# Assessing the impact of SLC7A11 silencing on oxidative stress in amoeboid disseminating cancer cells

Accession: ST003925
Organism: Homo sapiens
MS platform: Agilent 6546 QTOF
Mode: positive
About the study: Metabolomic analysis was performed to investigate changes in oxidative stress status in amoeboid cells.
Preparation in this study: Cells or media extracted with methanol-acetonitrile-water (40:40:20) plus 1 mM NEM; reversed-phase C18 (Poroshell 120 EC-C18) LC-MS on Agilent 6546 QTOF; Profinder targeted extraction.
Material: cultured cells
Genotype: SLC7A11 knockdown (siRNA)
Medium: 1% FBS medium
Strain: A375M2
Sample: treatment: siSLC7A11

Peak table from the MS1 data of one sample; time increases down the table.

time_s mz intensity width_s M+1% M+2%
477 104.063 9.2e3 8 - -
477 610.804 8.0e3 38 - -
477 245.185 6.2e3 10 - -
477 577.939 6.0e3 10 - -
477 231.083 5.5e3 11 - -
477 234.060 5.4e3 10 - -
477 386.000 5.3e3 8 - -
477 555.957 4.9e3 10 - -
478 376.128 8.9e3 18 - -
478 104.049 5.9e3 11 - -
478 117.057 5.5e3 11 - -
478 106.064 4.9e3 9 - -
479 101.038 6.1e3 9 - -
479 423.142 6.0e3 3 - -
479 160.096 5.1e3 8 - -
480 456.007 1.8e4 9 16 -
480 258.072 1.7e4 9 - -
480 174.148 1.6e4 7 - -
480 471.973 1.0e4 9 - -
480 477.172 9.6e3 8 - -
480 631.968 9.6e3 8 - -
480 100.075 9.4e3 24 - -
480 418.050 8.5e3 8 - -
480 653.949 7.6e3 8 - -
480 224.088 7.5e3 7 - -
480 483.190 7.3e3 4 - -
480 343.985 6.5e3 10 - -
480 647.936 5.6e3 8 - -
481 214.927 1.5e4 12 - -
481 128.001 1.2e4 8 - -
481 609.989 1.1e4 9 20 -
481 256.153 9.3e3 5 - -
481 496.164 7.5e3 10 - -
481 477.990 6.7e3 7 - -
481 462.025 5.6e3 7 - -
481 341.911 4.9e3 8 - -
481 642.739 4.7e3 20 - -
482 357.974 9.9e3 11 - -
482 215.921 4.9e3 6 - -
483 420.039 5.2e3 7 - -
483 259.067 4.8e3 7 - -
483 626.760 4.7e3 17 - -
484 140.106 2.1e4 6 - -
484 113.070 2.0e4 6 - -
484 143.081 2.0e4 6 - -
484 261.089 1.1e4 11 - -
484 110.059 1.1e4 10 - -
484 435.029 7.4e3 8 - -
484 101.070 7.3e3 6 - -
484 465.126 7.2e3 7 - -
484 326.051 7.1e3 5 - -
484 440.041 6.9e3 7 - -
484 181.096 6.2e3 10 - -
484 141.101 6.1e3 9 - -
485 254.184 1.1e4 6 - -
485 114.090 8.3e3 6 - -
485 110.096 4.9e3 4 - -
485 197.127 4.8e3 6 - -
486 844.987 8.9e3 3 - -
486 277.094 8.0e3 4 - -
486 829.026 6.2e3 6 - -
486 343.000 4.9e3 8 - -
488 1042.230 1.5e4 16 50 -
488 1474.358 1.1e4 16 - -
488 905.213 8.9e3 17 - -
488 438.091 8.7e3 18 - -
488 247.073 6.8e3 17 - -
488 1512.302 6.5e3 15 - -
488 433.586 5.7e3 8 - -
488 288.083 5.5e3 5 - -
488 433.719 5.4e3 15 62 -
488 332.105 4.8e3 15 - -
489 1079.174 2.5e4 18 - -
489 269.055 2.1e4 6 - -
489 410.097 9.1e3 19 - -
489 433.460 9.0e3 16 - -
489 112.021 7.6e3 12 - -
489 295.072 6.4e3 15 - -
489 433.562 5.8e3 10 - -
489 1320.389 5.2e3 4 - -
490 1063.207 1.8e4 18 - -
490 302.194 1.8e4 6 - -
490 102.091 1.6e4 6 - -
490 267.090 1.2e4 7 - -
490 1495.334 7.6e3 16 62 48
490 521.332 6.8e3 4 - -
490 250.151 6.1e3 4 - -
490 398.097 6.0e3 17 - -
490 123.116 5.7e3 8 - -
490 1117.120 5.5e3 18 - -
490 1066.223 5.2e3 7 - -
491 648.048 2.0e4 19 50 51
491 631.072 1.8e4 20 39 -
491 1101.153 1.2e4 10 37 29
491 213.535 1.0e4 18 - -
491 909.224 9.3e3 18 38 -
491 1085.186 8.4e3 18 40 39
491 468.279 8.4e3 9 - -
491 1081.176 7.4e3 17 - -
491 1217.190 7.4e3 17 - -
491 277.116 6.2e3 9 - -
491 561.193 5.9e3 14 - -
491 263.099 5.5e3 8 - -
492 144.064 1.0e4 5 - -
492 433.485 7.5e3 16 - -
492 907.211 5.2e3 16 - -
492 433.446 5.2e3 15 - -
492 490.157 5.0e3 15 - -
492 354.164 4.9e3 7 - -
493 295.127 1.7e4 9 - -
493 537.182 1.1e4 11 25 -
493 477.315 9.0e3 6 41 -
493 1511.303 8.6e3 16 61 -
493 473.086 8.5e3 19 - -
493 108.044 7.1e3 18 - -
493 259.037 6.5e3 16 - -
493 433.535 6.4e3 16 53 -
493 252.169 5.8e3 5 - -
493 1066.208 5.8e3 16 - -
493 598.191 5.7e3 14 - -
493 169.096 5.7e3 6 - -
493 907.221 5.0e3 12 - -
494 130.049 2.4e4 17 - -
494 376.115 2.1e4 15 24 -
494 313.083 1.9e4 16 21 -
494 433.409 1.2e4 15 42 -
494 199.070 9.8e3 15 - -
494 202.081 8.9e3 10 - -
494 433.434 7.9e3 16 47 -
494 162.021 4.9e3 18 - -
495 433.383 2.0e4 16 - -
495 890.248 2.0e4 17 39 -
495 230.046 2.0e4 16 - -
495 1473.356 1.6e4 15 - -
495 258.089 1.4e4 18 - -
495 239.083 1.3e4 16 - -
495 259.073 1.2e4 15 24 -
495 142.031 1.2e4 16 - -
495 1335.340 1.0e4 16 73 46
495 233.057 9.6e3 11 - -
495 231.042 8.3e3 11 - -
495 433.644 7.6e3 8 - -
495 114.000 6.9e3 16 - -
495 1475.357 6.8e3 15 110 54
495 156.010 6.6e3 16 - -
495 145.060 6.0e3 9 - -
495 1515.455 5.9e3 9 - -
495 1298.891 5.7e3 11 - -
495 433.508 5.7e3 16 76 -
495 1297.895 5.7e3 12 73 -
495 433.826 5.0e3 9 - -
495 1513.457 5.0e3 4 123 -
495 257.075 4.7e3 15 - -
495 1385.376 4.7e3 13 116 -
496 1319.370 9.4e3 15 63 53
496 187.053 7.6e3 12 - -
496 129.995 7.3e3 16 - -
496 433.587 6.9e3 7 55 -
496 183.058 6.3e3 11 - -
496 102.054 6.0e3 18 - -
496 213.068 5.5e3 16 - -
496 136.038 5.3e3 16 - -
497 472.088 1.5e4 19 - -
497 373.108 1.5e4 16 - -
497 128.033 1.3e4 16 - -
497 906.214 1.1e4 17 - -
497 1044.230 8.7e3 16 - -
497 868.327 5.0e3 14 - -
497 433.613 4.8e3 12 87 -
497 291.074 4.8e3 12 - -
498 441.329 1.1e4 5 - -
498 385.271 8.5e3 5 - -
498 372.105 8.0e3 5 - -
498 364.115 6.7e3 10 - -
498 342.041 5.3e3 18 - -
499 633.058 1.2e4 19 39 -
499 1080.177 1.0e4 17 - -
499 474.088 9.7e3 19 - -
499 530.189 7.2e3 7 - -
499 807.047 6.9e3 8 - -
499 1085.192 6.2e3 9 73 -
499 309.104 5.9e3 17 - -
499 289.086 5.5e3 11 - -
499 633.077 5.3e3 12 - -
499 1496.339 5.3e3 14 - -
500 160.042 1.8e4 17 - -
500 369.211 1.7e4 6 - -
500 153.065 1.4e4 15 - -
500 185.037 9.7e3 16 - -
500 1064.208 9.1e3 18 61 -
500 129.065 9.0e3 17 - -
500 1255.137 7.7e3 17 47 -
500 709.795 7.5e3 6 - -
500 1082.177 7.4e3 17 53 -
500 709.653 6.3e3 7 - -
500 266.094 5.5e3 13 - -
501 181.059 2.5e4 12 - -
501 197.988 1.6e4 20 - -
501 107.060 1.2e4 18 - -
501 827.928 9.9e3 5 80 -
501 326.076 9.1e3 18 - -
501 828.092 7.3e3 8 - -
501 710.087 6.9e3 6 - -
501 116.033 5.0e3 12 - -
502 823.009 1.9e4 9 25 -
502 807.037 9.1e3 8 - -
502 684.992 7.9e3 9 - -
502 860.953 7.6e3 11 - -
502 141.101 6.7e3 6 - -
502 1277.113 4.8e3 17 56 -
503 477.099 2.0e4 9 22 -
503 653.060 1.5e4 8 28 -
503 669.025 1.5e4 8 27 -
503 844.987 8.7e3 10 - -
503 440.111 6.5e3 8 - -
503 829.021 6.3e3 6 - -
503 499.082 6.3e3 5 - -
503 252.143 6.1e3 13 - -
503 342.999 5.6e3 8 - -
503 493.064 5.5e3 8 - -
503 675.041 5.3e3 6 - -
503 691.008 5.0e3 5 - -
505 228.923 4.8e3 20 - -
506 117.930 1.2e4 18 - -
506 239.965 9.2e3 21 - -
506 212.878 4.9e3 20 - -
507 295.138 1.2e4 9 - -
507 123.116 9.8e3 6 - -
507 118.927 8.6e3 18 - -
507 136.930 8.3e3 18 - -
507 218.909 6.5e3 20 - -
507 321.149 6.0e3 8 - -
507 397.304 5.8e3 6 - -
507 233.891 5.2e3 14 - -
507 469.361 5.1e3 4 - -
507 199.940 4.7e3 16 - -
508 298.095 1.5e4 5 - -
508 102.090 1.2e4 7 - -
508 218.888 1.0e4 57 - -
508 585.371 9.4e3 6 49 -
508 235.117 8.4e3 10 - -
508 302.194 5.8e3 7 - -
509 180.929 2.2e4 20 - -
509 566.842 1.1e4 19 - -
509 258.880 1.1e4 26 - -
509 109.942 9.7e3 20 - -
509 102.942 8.1e3 19 - -
509 282.891 7.6e3 17 - -
509 727.660 7.0e3 5 - -
509 396.885 5.6e3 14 - -
509 100.963 4.9e3 18 - -
510 198.939 2.3e4 20 - -
510 302.890 8.0e3 21 - -
510 176.979 5.7e3 14 - -
510 848.764 5.1e3 16 - -
510 200.899 5.0e3 18 - -
511 828.581 1.2e4 6 - -
511 709.797 1.1e4 7 - -
511 827.749 1.1e4 7 70 -
511 306.189 8.9e3 6 - -
511 857.408 8.5e3 8 82 -
511 295.092 6.7e3 6 - -
511 233.889 5.1e3 15 - -
511 218.066 5.0e3 5 - -
512 710.218 2.3e4 6 - -
512 710.074 2.3e4 7 - -
512 709.931 2.1e4 6 - -
512 827.918 2.0e4 6 127 -
512 275.108 1.6e4 10 17 -
512 709.787 1.5e4 8 - -
512 298.869 1.4e4 19 - -
512 710.365 1.3e4 10 - -
512 362.757 1.3e4 6 46 -
512 993.500 1.2e4 6 - -
512 993.689 8.6e3 6 - -
512 993.900 8.1e3 6 - -
512 709.645 7.5e3 5 - -
512 397.216 6.9e3 7 - -
512 834.410 6.7e3 4 - -
512 857.235 5.9e3 7 113 -
512 200.936 5.6e3 22 - -
512 632.783 5.3e3 15 - -
512 994.101 5.0e3 9 - -
512 993.098 4.7e3 5 - -
513 218.938 1.3e4 23 - -
513 374.902 1.2e4 21 - -
513 827.759 9.9e3 8 - -
513 126.935 9.3e3 18 - -
513 376.892 8.9e3 23 - -
513 993.298 8.4e3 7 51 -
513 993.699 8.3e3 7 - -
513 857.249 5.0e3 14 136 -
514 140.949 1.3e4 21 - -
514 246.933 1.1e4 23 - -
514 209.091 7.6e3 24 - -
514 118.946 6.2e3 18 - -
514 414.839 6.0e3 20 - -
514 230.889 5.5e3 19 - -
514 121.050 4.7e3 22 - -
515 144.101 1.3e4 9 - -
515 227.174 7.4e3 5 - -
515 236.908 6.2e3 8 - -
515 278.904 6.1e3 20 - -
515 224.885 4.8e3 16 - -
516 249.156 1.7e4 7 18 -
516 155.080 1.6e4 6 - -
516 604.789 7.6e3 20 - -
516 237.083 6.5e3 5 - -
516 197.923 5.2e3 13 - -
517 802.735 6.0e3 16 - -
518 727.939 7.6e3 5 - -
518 727.795 6.5e3 6 - -
518 526.357 5.6e3 11 81 -
519 706.651 2.5e4 5 - -
519 617.947 2.2e4 5 - -
519 988.708 2.1e4 6 - -
519 618.071 1.8e4 5 - -
519 852.918 1.7e4 5 83 -
519 617.820 1.7e4 5 - -
519 852.749 1.5e4 5 103 -
519 618.196 1.4e4 5 - -
519 992.503 1.0e4 5 - -
519 853.415 9.3e3 5 - -
519 992.701 8.7e3 4 - -
519 1031.087 8.7e3 6 - -
519 711.641 8.5e3 4 - -
519 1023.291 8.5e3 6 - -
519 829.910 8.4e3 6 81 -
519 711.499 8.3e3 5 - -
519 859.075 8.0e3 5 137 -
519 731.217 7.4e3 4 - -
519 992.905 7.4e3 6 - -
519 617.697 7.3e3 4 - -
519 829.746 7.2e3 5 125 -
519 992.304 7.1e3 5 61 -
519 1027.693 7.1e3 4 - -
519 736.780 7.0e3 4 - -
519 1023.095 7.0e3 6 73 -
519 888.735 7.0e3 4 - -
519 848.916 6.8e3 7 - -
519 882.407 6.7e3 4 - -
519 830.254 6.2e3 6 - -
519 996.299 6.0e3 5 - -
519 736.632 6.0e3 5 - -
519 989.098 5.9e3 5 - -
519 1031.292 5.9e3 4 - -
519 618.446 5.7e3 5 - -
519 857.079 5.7e3 6 - -
519 995.702 5.3e3 5 - -
519 865.733 5.2e3 5 - -
519 1234.633 5.0e3 7 94 -
519 1066.280 4.9e3 4 - -
519 888.904 4.8e3 5 - -
520 987.702 1.2e4 6 - -
520 1023.499 1.2e4 6 - -
520 1023.699 1.0e4 4 - -
520 1234.875 8.7e3 5 - -
520 1023.301 8.5e3 6 - -
520 1235.129 7.7e3 6 - -
520 1023.898 6.3e3 6 - -
520 987.716 6.3e3 5 - -
520 995.895 6.1e3 7 - -
520 849.100 5.9e3 5 - -
520 1030.685 5.8e3 5 - -
520 848.752 5.7e3 8 98 -
520 848.926 5.0e3 6 92 -
520 827.422 5.0e3 6 - -
521 995.690 7.1e3 6 - -
521 995.497 4.7e3 6 - -
523 252.864 1.2e4 18 - -
523 455.941 9.1e3 14 - -
523 122.027 8.3e3 10 - -
523 398.872 7.4e3 44 - -
523 111.010 6.4e3 10 - -
523 523.927 4.8e3 11 - -
524 461.958 1.5e4 11 - -
524 124.060 1.2e4 11 - -
524 597.037 1.0e4 10 48 -
524 310.019 8.9e3 10 - -
524 394.850 7.7e3 48 - -
524 326.867 7.5e3 7 - -
524 264.897 7.3e3 16 - -
524 277.019 7.1e3 9 - -
524 571.912 6.8e3 12 - -
524 214.014 5.1e3 10 - -
524 154.052 5.0e3 10 - -
525 242.915 2.5e4 13 - -
525 276.019 2.1e4 9 41 -
525 152.055 2.1e4 11 - -
525 434.842 1.7e4 67 - -
525 591.915 1.7e4 10 - -
525 383.127 1.6e4 10 - -
525 613.014 1.5e4 10 - -
525 551.044 1.4e4 10 - -
525 152.037 1.4e4 9 - -
525 585.899 1.3e4 13 - -
525 418.877 1.3e4 13 - -
525 399.989 1.1e4 9 - -
525 613.897 1.0e4 10 - -
525 375.982 8.7e3 11 - -
